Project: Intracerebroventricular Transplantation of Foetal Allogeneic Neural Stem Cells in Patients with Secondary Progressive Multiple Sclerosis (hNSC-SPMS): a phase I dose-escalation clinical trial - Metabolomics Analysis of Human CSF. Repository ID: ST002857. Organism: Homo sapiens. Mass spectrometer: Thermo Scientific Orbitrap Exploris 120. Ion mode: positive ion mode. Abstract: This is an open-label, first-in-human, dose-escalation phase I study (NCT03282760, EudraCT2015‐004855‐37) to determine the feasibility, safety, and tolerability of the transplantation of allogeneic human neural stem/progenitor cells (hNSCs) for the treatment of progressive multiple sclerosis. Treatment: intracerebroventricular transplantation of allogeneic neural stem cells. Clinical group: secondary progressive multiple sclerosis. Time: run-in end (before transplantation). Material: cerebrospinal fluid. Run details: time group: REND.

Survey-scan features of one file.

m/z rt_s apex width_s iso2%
110.5219 275 1.5e5 6 -
183.9883 275 3.8e4 8 -
112.5197 279 4.6e4 3 -
187.9593 279 3.8e4 2 -
110.5219 281 1.3e5 5 -
183.9883 281 4.7e4 3 -
101.0118 281 4.0e4 18 -
90.0085 284 1.6e5 6 -
110.5219 287 9.4e4 5 -
110.5208 288 7.8e4 2 -
183.9884 291 4.5e4 6 -
90.0085 292 1.7e5 6 -
183.9882 294 3.8e4 2 -
99.0138 297 2.7e5 1 -
90.0084 298 1.3e5 2 -
110.5218 298 7.0e4 2 -
